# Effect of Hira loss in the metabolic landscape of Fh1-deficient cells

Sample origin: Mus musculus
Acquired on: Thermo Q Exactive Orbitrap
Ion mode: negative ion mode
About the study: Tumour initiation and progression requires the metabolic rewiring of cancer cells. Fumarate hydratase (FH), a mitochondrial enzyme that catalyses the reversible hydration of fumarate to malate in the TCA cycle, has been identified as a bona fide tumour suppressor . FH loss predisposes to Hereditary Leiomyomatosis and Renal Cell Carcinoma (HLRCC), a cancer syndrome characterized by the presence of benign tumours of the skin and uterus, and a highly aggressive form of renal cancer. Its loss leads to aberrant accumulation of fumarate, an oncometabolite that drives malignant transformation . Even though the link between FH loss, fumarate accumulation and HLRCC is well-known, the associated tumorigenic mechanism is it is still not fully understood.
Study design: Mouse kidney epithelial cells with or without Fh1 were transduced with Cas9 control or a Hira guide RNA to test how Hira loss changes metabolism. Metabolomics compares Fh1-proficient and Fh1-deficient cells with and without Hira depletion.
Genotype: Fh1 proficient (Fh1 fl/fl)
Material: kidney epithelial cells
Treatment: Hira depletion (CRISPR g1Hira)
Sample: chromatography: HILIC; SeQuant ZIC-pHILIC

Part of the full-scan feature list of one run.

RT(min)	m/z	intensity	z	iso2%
1.54	238.109	2.4e6	1	-
1.56	237.125	3.5e6	1	-
1.56	171.103	1.4e6	-	-
1.58	129.056	2.5e7	1	-
1.58	140.072	4.2e6	-	-
1.58	217.066	3.1e6	-	-
1.58	202.109	2.6e6	-	-
1.58	160.044	2.0e6	-	-
1.58	220.065	2.0e6	-	-
1.58	182.046	1.4e6	-	-
1.58	236.093	1.4e6	-	-
1.60	190.055	9.2e6	-	-
1.60	579.335	1.4e6	1	-
1.62	183.083	2.4e8	1	1
1.62	182.076	9.0e6	-	-
1.62	139.093	6.2e6	1	-
1.62	178.051	4.2e6	1	-
1.62	367.173	3.8e6	1	-
1.62	184.062	1.7e6	-	-
1.64	140.072	3.9e6	1	-
1.66	166.055	1.5e7	-	-
1.66	101.061	2.2e6	-	-
1.68	402.194	3.7e6	1	-
1.68	187.007	1.5e6	-	-
1.70	218.104	3.7e7	1	1
1.70	437.215	3.4e6	1	4
1.75	353.050	3.8e6	1	4
1.79	169.099	2.1e6	1	-
1.81	94.981	3.1e6	-	-
1.81	139.007	1.8e6	1	-
1.85	170.997	2.3e6	-	-
1.91	172.958	1.8e6	-	-
1.95	75.009	2.6e7	-	-
1.95	101.061	2.2e6	-	-
2.02	172.958	2.0e6	-	-
2.06	75.009	5.8e7	-	-
2.08	101.061	2.3e6	-	-
2.08	157.124	2.0e6	-	-
2.14	75.009	6.5e7	1	1
2.24	75.009	6.0e7	-	-
2.32	101.061	2.6e6	-	-
2.34	157.124	2.3e6	-	-
2.34	188.987	2.2e6	1	4
2.39	75.009	2.9e7	1	-
2.43	129.056	3.7e6	1	-
2.43	101.061	2.6e6	-	-
2.43	255.234	1.6e6	1	-
2.47	157.124	2.5e6	-	-
2.47	213.056	2.2e6	1	-
2.47	171.139	1.9e6	-	-
2.53	237.125	6.8e6	1	-
2.53	238.109	1.8e6	-	-
2.53	154.088	1.6e6	1	-
2.55	115.040	8.7e6	-	-
2.55	115.077	4.9e6	-	-
2.55	171.067	4.4e6	1	-
2.55	101.061	3.2e6	-	-
2.55	157.051	2.7e6	-	-
2.55	162.903	2.5e6	-	-
2.55	333.078	2.5e6	-	-
2.55	199.061	2.3e6	-	-
2.55	241.072	1.8e6	-	-
2.55	213.078	1.7e6	-	-
2.55	164.900	1.6e6	-	-
2.55	155.035	1.4e6	-	-
2.57	183.083	5.6e8	1	-
2.57	353.050	7.5e7	1	-
2.57	182.076	2.2e7	-	-
2.57	139.093	1.3e7	-	-
2.57	178.051	9.4e6	1	-
2.57	121.041	2.3e6	-	-
2.57	143.035	1.9e6	-	-
2.57	87.045	1.6e6	-	-
2.57	134.048	1.6e6	-	-
2.61	248.974	1.3e6	-	-
2.63	168.067	1.3e7	1	-
2.63	345.127	2.1e6	1	-
2.74	101.061	2.2e6	-	-
2.76	87.009	4.5e6	-	-
2.86	87.009	1.4e7	1	1
2.88	101.061	2.3e6	-	-
2.90	218.104	3.8e7	1	1
2.90	437.215	4.5e6	1	4
2.90	281.100	2.9e6	1	3
2.92	347.147	1.7e6	1	-
2.98	101.061	2.4e6	-	-
2.98	94.981	2.4e6	-	-
3.02	87.009	1.8e6	-	-
3.04	130.051	1.5e6	1	-
3.05	89.024	1.0e7	-	-
3.05	139.007	1.3e6	-	-
3.11	190.072	1.6e6	1	-
3.13	171.139	1.6e6	-	-
3.13	139.007	1.3e6	-	-
3.15	166.018	6.4e6	1	5
3.23	101.061	2.4e6	-	-
3.27	157.124	2.2e6	-	-
3.27	112.052	1.8e6	1	-
3.29	160.062	2.3e6	1	-
3.31	181.051	2.6e6	1	-
3.31	101.061	2.3e6	-	-
3.31	82.954	1.8e6	-	-
3.36	89.024	7.4e7	1	-
3.42	187.042	2.1e7	1	1
3.42	186.046	5.2e6	1	26
3.42	90.028	2.3e6	-	-
3.44	302.001	3.1e6	-	-
3.46	170.997	2.9e6	1	6
3.46	139.007	2.9e6	-	-
3.46	338.038	1.8e6	1	9
3.46	140.072	1.5e6	-	-
3.48	164.072	8.9e7	1	-
3.48	89.025	7.1e7	-	-
3.48	147.045	1.7e6	1	-
3.50	135.067	2.4e6	-	-
3.54	372.106	1.9e6	1	3
3.56	135.066	3.7e6	1	-
3.57	146.046	6.5e6	-	-
3.63	156.964	2.7e6	1	9
3.67	94.981	3.2e6	-	-
3.69	166.055	1.2e7	-	-
3.69	91.022	1.8e6	-	-
3.71	101.061	2.3e6	-	-
3.79	115.077	2.6e6	-	-
3.83	131.091	2.3e6	-	-
3.86	146.966	2.2e6	-	-
3.94	157.124	2.2e6	-	-
3.96	101.061	2.1e6	-	-
3.98	130.087	1.0e8	1	-
4.00	217.083	2.8e6	1	2
4.02	302.001	3.3e6	-	-
4.02	339.124	2.0e6	1	-
4.02	128.039	2.0e6	-	-
4.02	130.040	1.8e6	-	-
4.04	257.079	4.8e6	1	4
4.08	128.036	3.2e8	1	-
4.08	155.010	2.8e6	-	-
4.08	111.020	2.6e6	1	-
4.08	279.060	1.4e6	-	-
4.11	126.905	2.4e6	-	-
4.11	157.124	2.2e6	-	-
4.11	128.031	1.6e6	-	-
4.19	89.024	2.0e6	-	-
4.21	101.061	2.4e6	-	-
4.29	115.004	1.5e6	1	-
4.33	131.091	5.5e6	1	-
4.33	237.125	2.3e6	1	-
4.34	116.035	1.7e6	-	-
4.36	187.073	4.1e6	-	-
4.38	146.046	3.6e7	1	22
4.38	101.061	2.3e6	-	-
4.42	131.091	4.7e6	-	-
4.42	91.022	1.9e6	-	-
4.50	101.061	2.4e6	-	-
4.58	124.992	3.3e6	1	4
4.60	148.044	4.2e7	1	4
4.60	322.010	4.6e6	-	-
4.60	149.047	2.2e6	1	5
4.61	189.041	3.4e6	1	-
4.63	139.007	3.3e6	1	5
4.63	203.068	2.3e6	1	-
4.63	140.072	1.4e6	-	-
4.71	101.061	2.3e6	-	-
4.87	377.049	1.7e6	1	6
4.89	203.083	2.0e7	1	1
4.89	414.171	1.5e6	1	-
4.96	101.061	2.3e6	-	-
4.98	91.022	1.9e6	-	-
5.00	157.026	2.3e6	1	-
5.02	143.108	1.9e6	-	-
5.18	151.026	5.6e6	1	-
5.41	117.075	1.3e6	-	-
5.51	124.122	5.0e6	-	-
5.51	215.024	1.9e6	1	6
5.55	101.061	2.3e6	-	-
5.61	116.072	4.5e7	1	-
5.63	157.124	2.1e6	-	-
5.65	124.122	8.5e6	1	1
5.65	172.958	2.3e6	-	-
5.66	105.019	1.3e6	1	-
5.70	130.088	1.8e6	-	-
5.94	157.124	2.0e6	-	-
5.96	151.061	4.7e6	1	-
5.96	169.099	1.8e6	-	-
6.05	170.997	5.0e6	1	4
6.09	114.056	1.8e7	1	1
6.09	135.030	1.8e6	-	-
6.11	101.061	2.4e6	-	-
6.21	157.124	2.0e6	-	-
6.29	135.030	3.6e6	1	-
6.29	115.077	2.6e6	-	-
6.29	101.061	2.3e6	-	-
6.31	166.055	1.2e7	-	-
6.34	252.885	2.8e6	-	-
6.36	254.883	3.0e6	-	-
6.44	101.061	2.3e6	-	-
6.46	78.919	3.2e6	-	-
6.48	80.917	3.6e6	-	-
6.56	80.917	3.6e6	-	-
6.64	258.983	9.1e6	1	96
6.67	98.967	3.0e6	-	-
6.69	96.970	7.4e6	-	-
6.69	89.024	2.1e6	-	-
6.71	132.868	1.4e6	-	-
6.75	101.061	2.0e6	-	-
6.83	366.110	6.7e6	-	-
6.85	367.106	2.8e7	1	3
6.85	179.056	7.5e6	1	-
6.87	98.967	5.1e6	-	-
6.91	215.033	1.4e8	1	35
6.91	89.024	3.5e6	1	-
6.92	101.061	1.8e6	-	-
6.96	98.967	5.8e6	-	-
7.00	283.031	5.8e6	1	4
7.00	143.108	1.4e6	-	-
7.02	361.008	3.8e6	1	6
7.02	319.007	3.4e6	1	34
7.02	135.030	3.0e6	-	-
7.04	282.034	1.4e6	-	-
7.06	180.067	2.2e7	1	-
7.06	98.967	6.3e6	-	-
7.12	96.970	1.6e7	-	-
7.12	139.007	2.6e6	-	-
7.12	216.044	1.9e6	-	-
7.12	417.181	1.5e6	1	37
7.14	246.058	1.3e7	-	-
7.14	208.935	1.2e7	-	-
7.14	210.932	5.2e6	-	-
7.15	169.099	3.3e6	1	-
7.15	286.913	2.3e6	-	-
7.15	115.077	1.6e6	-	-
7.21	248.055	4.8e6	1	-
7.21	312.909	1.9e6	1	45
7.21	196.065	1.6e6	1	-
7.23	96.970	1.8e7	-	-
7.23	330.920	1.5e6	1	43
7.27	157.037	1.5e7	1	1
7.27	198.955	1.4e6	-	-
7.29	128.036	4.9e6	-	-
7.35	98.967	7.3e6	-	-
7.41	105.019	2.0e6	-	-
7.52	98.967	7.5e6	-	-
7.52	117.019	2.3e6	-	-
7.56	285.046	3.2e6	1	4
7.56	135.030	2.8e6	-	-
7.58	96.970	2.2e7	-	-
7.60	98.967	8.0e6	-	-
7.60	117.019	2.6e6	-	-
7.62	116.035	1.4e6	-	-
7.64	217.049	4.4e7	1	33
7.64	181.072	5.6e6	1	-
7.64	135.030	3.6e6	-	-
7.70	96.970	2.4e7	-	-
7.70	135.030	3.1e6	-	-
7.72	105.019	4.8e6	-	-
7.73	117.020	3.5e6	-	-
7.75	130.036	1.6e6	-	-
7.77	158.082	1.9e6	-	-
7.77	146.046	1.6e6	-	-
7.79	96.970	2.6e7	1	1
7.85	105.019	6.2e6	1	-
7.91	117.020	4.1e6	1	-
7.91	102.020	1.4e6	-	-
7.93	98.967	9.9e6	-	-
7.95	119.035	8.1e6	-	-
7.95	105.019	6.9e6	-	-
7.95	192.067	3.5e6	1	-
7.95	132.049	1.4e6	-	-
7.97	129.033	4.4e7	1	-
7.97	133.052	3.7e7	1	-
7.97	128.036	2.5e7	1	9
7.97	146.046	2.0e6	1	-
7.97	147.030	1.5e6	1	5
7.99	183.083	3.7e6	-	-
7.99	160.062	1.9e6	1	-
7.99	116.035	1.7e6	-	-
7.99	102.020	1.5e6	-	-
8.01	98.967	9.8e6	1	-
8.01	158.082	2.5e6	1	-
8.01	88.004	1.6e6	-	-
8.02	173.093	3.3e6	1	-
8.02	285.046	2.5e6	-	-
8.02	286.913	2.4e6	-	-
8.04	208.935	8.8e6	-	-
8.04	135.030	7.7e6	1	4
8.04	210.932	3.5e6	-	-
8.04	165.041	1.6e6	-	-
8.06	167.021	1.1e7	1	1
8.06	134.895	3.3e6	-	-
8.06	132.868	1.5e6	-	-
8.08	101.061	2.2e6	-	-
8.10	115.077	2.4e6	-	-
8.10	130.087	1.4e6	-	-
8.12	335.050	1.9e6	1	-
8.14	101.061	2.1e6	-	-
8.16	170.997	2.1e6	-	-
8.16	139.007	2.1e6	-	-
8.26	215.033	7.8e7	1	34
8.26	101.061	2.2e6	-	-
8.26	369.122	2.2e6	1	-
8.29	89.024	6.2e6	-	-
8.31	157.124	2.3e6	-	-
8.31	245.115	1.7e6	1	-
8.33	101.061	2.2e6	-	-
8.35	94.981	3.0e6	-	-
8.35	101.024	2.3e6	-	-
8.35	91.022	1.7e6	-	-
8.37	139.007	3.9e6	-	-
8.39	245.044	1.9e7	1	2
8.41	166.055	1.4e7	-	-
8.41	89.024	8.0e6	-	-
8.41	115.077	2.7e6	-	-
8.45	119.035	3.4e6	-	-
8.49	71.014	2.3e6	-	-
8.49	143.035	2.3e6	-	-
8.49	101.061	2.2e6	-	-
8.51	89.024	9.3e6	1	-
8.53	359.121	3.2e6	1	5
8.53	349.163	2.0e6	1	-
8.53	283.030	1.9e6	1	-
8.54	171.139	1.6e6	-	-
8.56	87.009	1.5e6	-	-
8.58	119.035	3.2e6	-	-
8.60	94.981	3.0e6	-	-
8.60	101.061	2.3e6	-	-
8.60	143.108	2.0e6	-	-
8.60	191.068	1.5e6	1	-
8.62	242.052	2.1e6	1	-
8.64	139.007	4.5e6	-	-
8.64	548.174	1.8e6	-	-
8.64	72.009	1.6e6	-	-
8.66	157.124	2.1e6	-	-
8.70	298.115	9.1e7	1	2
8.70	72.009	2.2e6	-	-
8.70	305.105	1.6e6	-	-
8.72	118.051	1.3e8	1	1
8.72	367.106	6.1e7	1	3
8.72	366.110	1.6e7	-	-
8.72	306.101	6.9e6	1	-
8.72	119.054	5.3e6	1	-
8.72	170.997	3.0e6	-	-
8.72	101.061	2.2e6	-	-
8.72	329.140	1.6e6	1	-
8.74	383.101	3.2e6	-	-
8.74	131.046	2.3e6	1	-
8.76	143.035	2.5e6	1	-
8.79	195.051	2.0e7	1	1
8.79	124.007	1.4e6	-	-
8.79	311.110	1.3e6	1	9
8.81	547.170	8.2e6	-	-
8.81	113.025	5.0e6	1	1
8.81	161.046	4.7e6	1	-
8.81	143.035	2.4e6	1	-
8.81	546.174	2.0e6	-	-
8.83	89.024	1.0e7	-	-
8.83	101.024	3.4e6	-	-
8.83	71.014	2.9e6	-	-
8.85	179.056	1.1e7	1	-
8.85	119.035	3.2e6	-	-
8.85	310.115	1.5e6	-	-
8.87	157.124	2.3e6	-	-
8.89	166.055	1.3e7	-	-
8.91	71.014	2.2e6	1	-
8.91	308.099	1.4e6	1	-
8.93	126.003	9.2e6	1	-
8.93	113.025	4.7e6	-	-
8.97	130.051	2.7e6	1	-
8.97	71.014	2.2e6	-	-
8.99	124.003	2.1e6	-	-
9.00	88.040	1.4e7	-	-
9.02	124.008	2.8e8	1	4
9.02	304.071	1.3e7	1	-
9.02	249.023	8.3e6	1	9
9.02	165.020	2.1e6	1	-
9.02	125.007	2.0e6	-	-
9.04	101.061	2.4e6	-	-
9.04	335.096	2.3e6	1	11
9.06	381.111	4.5e6	1	-
9.06	310.126	1.5e6	1	-
9.08	171.007	1.3e7	-	-
9.08	130.062	4.5e6	1	-
9.12	88.040	3.0e7	1	-
9.12	140.072	3.4e6	1	-
9.14	305.046	2.0e6	1	5
9.16	88.040	2.6e7	1	1
9.16	387.166	1.9e6	1	-
9.16	121.030	1.4e6	-	-
9.16	184.062	1.4e6	1	-
9.18	299.102	2.0e6	1	-
9.20	318.097	2.9e7	1	2
9.20	171.007	2.6e7	1	1
9.20	256.096	3.9e6	1	-
9.20	197.022	3.3e6	1	-
9.20	334.126	1.8e6	1	4
9.22	147.030	1.5e6	-	-
9.25	101.061	2.2e6	-	-
9.25	96.970	1.3e6	-	-
9.27	154.062	4.2e7	1	-
9.33	161.057	1.6e6	1	-
9.35	166.055	1.4e7	-	-
